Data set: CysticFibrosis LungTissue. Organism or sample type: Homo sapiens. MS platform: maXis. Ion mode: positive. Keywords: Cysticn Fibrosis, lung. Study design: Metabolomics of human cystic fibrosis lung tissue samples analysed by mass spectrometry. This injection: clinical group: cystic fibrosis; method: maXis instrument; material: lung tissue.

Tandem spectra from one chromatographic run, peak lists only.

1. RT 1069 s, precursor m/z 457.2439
Ion m/z	454.216	398.822	454.726	414.845	320.892	453.531	321.762	349.867	353.363	370.155
INTENSITY	999	662	655	551	524	517	482	462	455	448

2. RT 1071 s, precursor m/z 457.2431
Ion m/z	454.725	454.227	455.222	277.095	414.845	327.892	454.463	454.501	386.847	305.869
INTENSITY	999	681	386	283	283	264	260	260	252	244

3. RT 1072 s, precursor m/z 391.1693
Ion m/z	368.159	368.658	360.174	233.070	373.897	369.157	329.889	277.097	359.869	145.015
INTENSITY	999	391	253	132	95	90	86	85	79	72

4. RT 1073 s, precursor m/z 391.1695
Ion m/z	368.159	368.659	360.172	233.068	369.164	189.047	277.089	369.664	282.860	372.893
INTENSITY	999	338	233	156	139	103	92	86	83	83

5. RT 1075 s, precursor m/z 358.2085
Ion m/z	206.118	358.203	151.076	189.090	158.072	207.118	161.067	233.067	174.070	191.094
INTENSITY	999	776	510	274	263	193	182	162	160	157

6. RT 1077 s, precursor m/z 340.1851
Ion m/z	340.180	192.101	133.084	151.072	158.076	269.915	290.893	296.913	189.048	263.878
INTENSITY	999	234	207	178	135	134	132	119	114	112

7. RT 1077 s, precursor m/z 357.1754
Ion m/z	206.116	189.091	290.907	277.104	282.120	233.066	183.071	204.077	194.907	313.883
INTENSITY	999	412	298	276	273	253	243	243	205	192

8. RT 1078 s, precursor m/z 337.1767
Ion m/z	276.909	294.917	315.161	290.897	312.932	242.900	227.097	299.956	277.093	259.089
INTENSITY	999	774	580	512	451	415	367	358	342	322

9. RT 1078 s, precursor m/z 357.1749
Ion m/z	206.118	271.919	189.099	151.075	262.912	290.892	340.861	312.879	258.927	230.091
INTENSITY	999	763	735	671	656	635	564	549	542	492

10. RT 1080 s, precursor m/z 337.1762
Ion m/z	294.921	290.897	196.087	233.070	276.902	317.939	258.901	317.894	271.129	295.922
INTENSITY	999	893	867	867	821	802	795	749	618	591

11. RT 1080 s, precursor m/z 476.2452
Ion m/z	454.226	389.859	335.166	435.770	233.080	448.515	233.940	424.698	436.164	410.847
INTENSITY	999	620	561	509	470	450	444	438	438	424

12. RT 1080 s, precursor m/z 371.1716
Ion m/z	348.160	348.662	340.173	354.875	336.878	349.157	371.172	233.071	277.103	189.042
INTENSITY	999	472	217	208	174	120	118	115	115	94

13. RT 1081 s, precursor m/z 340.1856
Ion m/z	337.670	338.178	296.921	330.887	338.667	320.869	192.107	269.917	233.067	278.096
INTENSITY	999	820	681	566	554	548	502	485	450	445

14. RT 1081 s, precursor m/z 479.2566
Ion m/z	476.232	454.166	477.746	476.747	460.173	415.947	448.208	133.103	472.831	423.830
INTENSITY	999	863	823	815	559	551	543	535	519	511

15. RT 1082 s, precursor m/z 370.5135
Ion m/z	348.163	348.662	336.876	354.882	189.044	233.071	349.164	163.027	359.870	234.080
INTENSITY	999	314	195	178	143	127	94	80	78	76

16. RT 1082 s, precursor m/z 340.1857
Ion m/z	338.169	260.913	254.872	337.670	302.871	300.890	263.889	278.912	291.904	337.157
INTENSITY	999	776	641	636	522	482	477	448	428	413

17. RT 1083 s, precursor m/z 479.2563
Ion m/z	476.241	476.734	454.215	363.211	209.071	460.844	432.320	334.848	358.897	468.286
INTENSITY	999	921	767	643	566	566	558	527	527	511

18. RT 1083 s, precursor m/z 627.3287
Ion m/z	627.322	569.318	570.324	624.307	418.924	551.108	437.864	589.184	480.828	516.448
INTENSITY	999	180	72	36	35	34	33	32	31	31

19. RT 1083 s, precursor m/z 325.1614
Ion m/z	159.051	171.032	288.884	248.945	152.061	202.003	183.088	221.145	279.919	259.901
INTENSITY	999	928	913	899	885	885	871	871	871	856

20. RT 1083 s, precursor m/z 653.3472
Ion m/z	576.747	586.114	644.633	591.266	467.830	435.139	610.338	651.301	459.359	557.385
INTENSITY	999	919	758	724	700	689	689	689	677	677

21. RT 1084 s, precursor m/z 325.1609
Ion m/z	146.046	299.919	290.224	311.237	257.857	147.040	135.963	279.889	220.023	251.906
INTENSITY	999	566	558	558	541	533	524	516	500	500

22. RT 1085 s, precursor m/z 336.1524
Ion m/z	336.148	276.901	294.917	317.934	258.903	299.918	270.871	260.892	289.892	334.137
INTENSITY	999	587	304	277	155	151	146	134	129	129

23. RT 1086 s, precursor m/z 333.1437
Ion m/z	333.139	233.067	294.924	276.907	260.918	309.915	258.901	286.893	317.928	299.908
INTENSITY	999	212	158	131	124	115	106	102	100	88

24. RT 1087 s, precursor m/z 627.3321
Ion m/z	569.314	570.313	389.158	571.321	581.233	527.253	484.295	580.888	542.405	567.317
INTENSITY	999	296	60	59	59	55	53	53	52	52

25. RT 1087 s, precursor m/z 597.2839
Ion m/z	539.271	540.260	416.506	520.776	530.713	541.248	277.863	568.189	257.046	102.061
INTENSITY	999	756	518	506	480	442	435	429	410	384

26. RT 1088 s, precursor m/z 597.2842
Ion m/z	539.272	540.273	455.069	537.452	541.262	504.129	345.140	526.755	492.934	587.872
INTENSITY	999	312	152	131	129	126	124	124	117	115

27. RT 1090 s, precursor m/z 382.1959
Ion m/z	359.882	116.037	380.188	313.205	327.881	306.043	255.881	328.399	189.045	219.908
INTENSITY	999	562	537	481	431	425	418	418	412	412

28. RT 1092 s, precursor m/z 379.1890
Ion m/z	290.900	350.858	371.200	362.866	273.914	340.837	277.096	295.204	233.071	366.846
INTENSITY	999	574	528	512	435	424	409	383	378	367

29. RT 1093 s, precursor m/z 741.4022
Ion m/z	739.805	503.317	661.274	675.382	174.139	547.469	725.442	141.061	457.249	159.092
INTENSITY	999	916	888	874	860	846	846	805	763	707

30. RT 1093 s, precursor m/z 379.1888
Ion m/z	359.887	372.861	282.126	205.083	336.882	161.063	357.164	313.192	320.031	309.797
INTENSITY	999	761	677	638	554	541	509	490	490	483
